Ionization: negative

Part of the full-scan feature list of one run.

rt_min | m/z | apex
4.27 | 403.090 | 5.9e2
4.27 | 404.086 | 4.5e2
4.27 | 322.091 | 3.1e2
4.28 | 915.274 | 1.4e2
4.29 | 235.118 | 2.3e2
4.29 | 696.153 | 2.2e2
4.29 | 420.034 | 1.9e2
4.32 | 535.191 | 1.4e2
4.33 | 436.070 | 5.0e2
4.35 | 513.204 | 2.1e2
4.36 | 943.342 | 1.3e2
4.36 | 494.077 | 1.6e2
4.37 | 753.222 | 4.4e2
4.37 | 478.083 | 3.3e2
4.39 | 475.168 | 3.1e2
4.39 | 385.183 | 1.6e2
4.40 | 403.092 | 2.9e2
4.40 | 404.087 | 2.0e2
4.44 | 419.133 | 1.3e2
4.47 | 797.320 | 7.6e2
4.47 | 813.314 | 2.7e2
4.47 | 617.257 | 2.4e2
4.50 | 480.059 | 1.1e3
4.51 | 477.049 | 3.3e3
4.51 | 478.061 | 7.7e2
4.51 | 479.061 | 5.8e2
4.52 | 446.040 | 1.0e3
4.52 | 447.049 | 7.5e2
4.52 | 996.286 | 1.9e2
4.52 | 950.081 | 1.9e2
4.52 | 979.062 | 1.4e2
4.52 | 385.147 | 1.2e2
4.52 | 449.072 | 1.9e3
4.52 | 451.074 | 3.1e2
4.52 | 546.994 | 2.0e2
4.53 | 464.068 | 7.8e2
4.56 | 530.109 | 1.3e2
4.57 | 431.189 | 3.0e2
4.57 | 753.223 | 1.4e2
4.61 | 577.142 | 4.6e3
4.61 | 578.156 | 1.6e3
4.61 | 676.072 | 2.5e2
4.62 | 677.076 | 2.2e2
4.64 | 959.376 | 3.4e2
4.64 | 975.366 | 1.3e2
4.66 | 565.187 | 4.1e2
4.66 | 385.116 | 1.5e2
4.69 | 521.197 | 2.0e2
4.69 | 329.137 | 2.0e2
4.72 | 781.291 | 2.4e2
4.79 | 533.160 | 1.9e2
4.79 | 341.118 | 6.3e2
4.79 | 353.104 | 1.2e2
4.80 | 389.125 | 1.4e2
4.81 | 753.226 | 1.4e2
4.81 | 387.166 | 1.4e2
4.88 | 510.193 | 1.3e2
4.89 | 732.055 | 2.1e3
4.89 | 703.106 | 4.9e2
4.89 | 728.061 | 1.4e2
4.89 | 717.093 | 1.3e2
4.89 | 737.069 | 1.3e2
4.90 | 339.067 | 2.1e3
4.90 | 164.040 | 9.7e2
4.90 | 224.062 | 9.0e2
4.90 | 438.983 | 5.3e2
4.90 | 179.069 | 4.9e2
4.90 | 115.002 | 4.3e2
4.90 | 223.413 | 4.2e2
4.90 | 701.122 | 2.8e2
4.90 | 741.062 | 2.4e2
4.90 | 165.052 | 1.7e2
4.90 | 677.126 | 4.0e3
4.90 | 223.036 | 2.4e3
4.90 | 679.143 | 1.4e3
4.90 | 208.033 | 5.7e2
4.90 | 179.067 | 4.7e2
4.90 | 222.052 | 2.7e2
4.90 | 149.023 | 2.1e2
4.90 | 225.059 | 1.9e2
4.90 | 223.511 | 1.8e2
4.90 | 711.139 | 1.5e2
4.90 | 392.971 | 1.4e2
4.90 | 1070.129 | 1.2e2
4.91 | 517.133 | 3.1e2
4.91 | 401.122 | 2.6e2
4.91 | 561.120 | 1.9e2
4.91 | 445.115 | 1.7e2
4.91 | 649.171 | 1.5e2
4.91 | 695.142 | 1.2e2
4.92 | 427.099 | 7.4e2
4.92 | 730.049 | 4.8e2
4.92 | 731.052 | 4.1e2
4.92 | 436.965 | 2.2e2
4.92 | 807.304 | 2.0e2
4.92 | 445.111 | 1.8e2
4.92 | 440.965 | 1.6e2
4.92 | 338.063 | 1.2e2
4.94 | 483.993 | 1.8e2
4.95 | 492.058 | 1.3e3
4.96 | 478.087 | 1.2e2
4.98 | 133.011 | 1.1e3
4.99 | 392.975 | 1.5e2
4.99 | 394.972 | 1.3e2
5.00 | 463.935 | 2.1e2
5.02 | 494.071 | 1.8e3
5.06 | 357.132 | 2.9e2
5.07 | 427.103 | 1.5e2
5.07 | 519.185 | 1.3e2
5.11 | 417.108 | 3.1e2
5.12 | 416.096 | 1.4e3
5.12 | 418.102 | 2.2e2
5.18 | 450.086 | 5.2e2
5.18 | 451.085 | 1.2e2
5.24 | 462.036 | 4.9e3
5.24 | 416.102 | 3.3e2
5.24 | 595.959 | 1.2e2
5.25 | 465.095 | 7.8e2
5.25 | 949.157 | 2.9e2
5.25 | 1025.084 | 1.5e2
5.26 | 464.064 | 4.3e3
5.26 | 463.061 | 3.9e3
5.26 | 462.744 | 2.9e3
5.26 | 462.593 | 1.6e3
5.26 | 925.188 | 1.3e3
5.26 | 978.102 | 8.6e2
5.26 | 542.048 | 6.6e2
5.26 | 1442.209 | 5.5e2
5.26 | 462.412 | 4.2e2
5.26 | 1441.208 | 3.7e2
5.26 | 947.173 | 3.0e2
5.26 | 963.148 | 1.6e2
5.27 | 845.230 | 1.6e2
5.28 | 597.958 | 1.7e2
5.28 | 561.998 | 1.7e2
5.29 | 561.008 | 3.0e2
5.31 | 478.084 | 9.4e2
5.34 | 821.323 | 3.4e2
5.36 | 837.318 | 1.2e2
5.42 | 385.146 | 1.2e2
5.43 | 591.162 | 2.9e3
5.45 | 736.088 | 1.5e2
5.70 | 492.100 | 5.4e2
5.71 | 508.095 | 3.7e2
5.73 | 462.096 | 1.6e2
5.74 | 736.091 | 2.5e2
5.74 | 367.102 | 1.9e2
5.75 | 591.161 | 3.3e3
5.75 | 691.085 | 1.6e2
5.76 | 223.061 | 1.8e2
5.77 | 807.302 | 2.0e2
5.78 | 807.310 | 1.9e2
5.85 | 464.100 | 8.1e2
5.92 | 430.120 | 2.6e2
5.93 | 613.971 | 1.6e2
5.93 | 609.978 | 1.4e2
5.94 | 991.179 | 1.4e2
5.94 | 1010.144 | 1.3e2
5.95 | 476.045 | 5.3e3
5.95 | 1006.133 | 9.9e2
5.95 | 975.205 | 3.3e2
5.96 | 478.085 | 5.0e3
5.96 | 477.071 | 4.9e3
5.96 | 476.777 | 4.1e3
5.96 | 953.219 | 2.9e3
5.96 | 556.063 | 1.4e3
5.96 | 1483.252 | 6.5e2
5.96 | 479.114 | 6.1e2
5.96 | 1008.131 | 3.6e2
5.96 | 873.266 | 3.3e2
5.96 | 1033.182 | 2.3e2
5.96 | 1494.256 | 1.7e2
5.96 | 444.100 | 1.4e2
5.97 | 476.615 | 2.8e3
5.97 | 476.428 | 1.3e3
5.97 | 1454.298 | 1.4e2
5.97 | 1051.119 | 1.4e2
5.98 | 480.099 | 3.3e2
5.98 | 1488.260 | 2.8e2
5.98 | 1053.114 | 1.7e2
5.99 | 1007.138 | 4.1e2
5.99 | 248.847 | 1.2e2
6.00 | 576.020 | 1.8e2
6.00 | 1055.120 | 1.5e2
6.01 | 611.973 | 2.0e2
6.04 | 575.026 | 3.4e2
6.06 | 492.099 | 1.2e3
6.19 | 591.169 | 4.3e2
6.29 | 519.315 | 2.1e2
6.50 | 478.114 | 1.2e2
6.79 | 444.136 | 2.5e2
8.94 | 510.030 | 1.8e2
8.95 | 530.085 | 4.3e2
8.96 | 512.028 | 1.3e2
10.05 | 675.356 | 1.7e2
13.23 | 263.165 | 1.2e2
13.99 | 170.833 | 1.6e2
14.05 | 172.831 | 1.3e2
14.51 | 405.268 | 1.9e2
14.51 | 170.834 | 1.5e2
14.62 | 655.421 | 1.4e2
14.72 | 681.295 | 1.8e2
14.82 | 172.832 | 1.2e2
14.94 | 405.268 | 2.7e2
15.22 | 395.260 | 1.3e2
15.31 | 405.266 | 3.6e2
15.44 | 627.440 | 1.4e2
15.48 | 116.925 | 2.8e2
15.51 | 572.430 | 1.4e2
15.67 | 683.517 | 2.9e2
15.80 | 492.108 | 1.8e2
15.83 | 573.438 | 1.9e2
15.89 | 656.514 | 1.6e2
15.91 | 846.620 | 2.1e2
15.96 | 467.314 | 5.4e2
16.00 | 655.506 | 4.9e2
16.03 | 134.893 | 1.4e2
16.05 | 195.810 | 1.5e2
16.05 | 697.501 | 1.3e2
16.06 | 808.383 | 2.3e2
16.13 | 810.374 | 2.4e2
16.14 | 684.507 | 1.3e3
16.17 | 683.503 | 2.6e3
16.17 | 808.372 | 2.7e2
16.18 | 134.890 | 1.4e2
16.20 | 481.331 | 1.9e2
16.23 | 713.486 | 1.2e2
16.26 | 572.418 | 4.3e3
16.27 | 573.430 | 1.9e3
16.28 | 405.268 | 2.0e2
16.29 | 697.514 | 1.2e2
16.31 | 575.440 | 1.2e2
16.33 | 195.810 | 1.5e2
16.35 | 495.343 | 1.3e2
16.35 | 197.807 | 2.2e2
16.38 | 162.839 | 1.7e2
16.38 | 575.435 | 1.2e2
16.39 | 847.625 | 1.4e2
16.40 | 713.484 | 2.1e2
16.42 | 711.504 | 2.5e2
16.44 | 160.841 | 1.8e2
16.44 | 195.810 | 1.5e2
16.45 | 495.308 | 8.3e2
16.46 | 613.459 | 2.0e2
16.53 | 523.346 | 2.2e2
16.53 | 901.652 | 1.2e2
16.54 | 467.327 | 1.3e2
16.57 | 451.314 | 1.8e3
16.57 | 452.323 | 6.4e2
16.61 | 467.340 | 3.3e2
16.62 | 847.619 | 1.2e2
16.70 | 847.608 | 1.4e2
16.71 | 655.507 | 1.7e2
16.72 | 871.655 | 2.6e2
16.73 | 713.498 | 1.9e2
16.73 | 789.552 | 1.6e2
16.73 | 509.326 | 1.2e2
16.74 | 873.646 | 1.4e2
16.75 | 693.518 | 1.3e2
16.76 | 574.431 | 1.3e2
16.77 | 671.510 | 1.9e2
16.79 | 817.603 | 2.8e2
16.84 | 134.864 | 1.6e2
16.85 | 815.594 | 8.9e2
16.85 | 467.326 | 1.6e2
16.85 | 725.537 | 1.6e2
16.87 | 829.608 | 2.7e2
16.90 | 437.337 | 1.1e3
16.90 | 438.347 | 3.4e2
16.91 | 577.449 | 1.5e2
16.92 | 405.267 | 1.3e2
17.01 | 571.380 | 1.5e2
17.02 | 495.337 | 1.1e3
17.02 | 859.609 | 7.0e2
17.02 | 831.611 | 5.8e2
17.02 | 901.659 | 4.3e2
17.02 | 873.633 | 3.1e2
17.02 | 713.505 | 3.0e2
17.02 | 655.508 | 2.7e2
17.02 | 843.598 | 2.7e2
17.02 | 681.515 | 2.5e2
17.02 | 574.440 | 2.4e2
17.02 | 787.580 | 2.1e2
17.02 | 871.651 | 2.1e2
17.02 | 929.663 | 1.7e2
17.02 | 801.581 | 1.5e2
17.02 | 727.516 | 1.5e2
17.02 | 775.576 | 1.4e2
17.02 | 667.507 | 1.4e2
17.02 | 695.521 | 1.3e2
17.02 | 613.454 | 1.3e2
17.02 | 891.655 | 1.2e2
17.03 | 697.510 | 2.4e3
17.03 | 699.498 | 1.5e3
17.03 | 845.618 | 7.6e2
17.03 | 467.329 | 6.2e2
17.03 | 685.509 | 3.9e2
17.03 | 817.594 | 3.2e2
17.03 | 711.530 | 3.0e2
17.03 | 923.632 | 2.7e2
17.03 | 671.516 | 2.6e2
17.03 | 655.501 | 2.6e2
17.03 | 899.649 | 2.5e2
17.03 | 627.459 | 2.3e2
17.03 | 931.675 | 2.3e2
17.03 | 904.678 | 2.0e2
17.03 | 725.548 | 2.0e2
17.03 | 134.863 | 1.8e2
17.03 | 818.609 | 1.7e2
17.03 | 795.600 | 1.7e2
17.03 | 686.500 | 1.7e2
17.03 | 789.558 | 1.5e2
17.03 | 805.590 | 1.4e2
17.03 | 797.601 | 1.3e2
17.03 | 774.583 | 1.3e2
17.03 | 945.676 | 1.3e2
17.03 | 753.555 | 1.2e2
17.03 | 709.544 | 1.2e2
17.04 | 115.916 | 4.8e2
17.04 | 585.368 | 1.9e2
17.04 | 590.201 | 1.3e2
17.04 | 863.645 | 1.2e2
17.05 | 100.931 | 2.3e2
17.06 | 480.317 | 4.8e2
17.11 | 481.326 | 1.3e3
17.12 | 788.558 | 1.4e2
17.13 | 527.442 | 1.0e3
17.17 | 451.348 | 1.1e3
17.17 | 773.581 | 2.3e2
17.17 | 725.553 | 1.8e2
17.17 | 775.567 | 1.4e2
17.19 | 669.514 | 3.9e3
17.19 | 725.542 | 1.8e2
17.19 | 162.839 | 1.2e2
17.21 | 655.498 | 1.2e2
17.22 | 847.620 | 2.2e2
17.22 | 1179.844 | 1.4e2
17.23 | 859.642 | 6.9e2
17.24 | 787.586 | 2.2e2
17.26 | 830.610 | 1.9e2
17.27 | 829.610 | 3.4e2
17.27 | 788.592 | 1.3e2
17.28 | 931.669 | 1.4e2
17.28 | 920.680 | 1.2e2
17.29 | 890.668 | 2.1e2
17.31 | 697.512 | 1.0e3
17.36 | 134.865 | 1.7e2
17.36 | 641.491 | 1.5e2
17.38 | 467.316 | 2.7e2
17.38 | 873.632 | 1.3e2
17.38 | 861.632 | 1.2e2
17.39 | 915.644 | 3.3e3
17.39 | 671.515 | 1.2e2
17.47 | 902.678 | 1.2e2
17.50 | 885.653 | 1.0e4
17.50 | 886.671 | 6.4e3
17.50 | 887.663 | 3.6e3
17.54 | 669.496 | 9.7e2
17.54 | 889.663 | 4.6e2
17.58 | 685.515 | 3.7e2
17.59 | 529.424 | 3.8e2
17.59 | 136.862 | 1.2e2
17.60 | 134.863 | 3.1e2
17.60 | 132.866 | 2.7e2
17.60 | 985.604 | 1.4e2
17.60 | 847.626 | 1.2e2
17.61 | 223.798 | 1.2e2
17.62 | 405.267 | 1.3e2
17.65 | 873.647 | 1.2e2
17.66 | 697.479 | 2.5e3
17.67 | 719.484 | 1.2e2
17.69 | 136.890 | 2.0e2
17.71 | 846.628 | 2.1e2
17.71 | 655.506 | 1.5e2
17.71 | 451.332 | 1.3e2
17.72 | 573.433 | 3.0e2
17.75 | 134.890 | 3.3e2
17.76 | 832.623 | 1.5e2
17.77 | 901.663 | 2.2e2
17.77 | 465.337 | 1.8e2
17.77 | 707.510 | 1.7e2
17.78 | 873.631 | 1.4e2
17.79 | 903.679 | 5.2e2
17.81 | 112.985 | 2.2e2
17.82 | 329.751 | 1.4e2
17.83 | 172.824 | 1.2e3
17.83 | 168.831 | 1.1e3
17.83 | 174.825 | 7.5e2
17.83 | 176.828 | 2.3e2
17.83 | 171.836 | 1.2e2
17.84 | 127.870 | 1.2e2
17.85 | 160.830 | 1.0e3
17.85 | 199.795 | 9.1e2
17.85 | 193.816 | 1.7e2
17.86 | 164.832 | 5.8e2
17.86 | 201.801 | 3.2e2
17.92 | 126.880 | 1.3e2
18.00 | 102.948 | 1.2e2
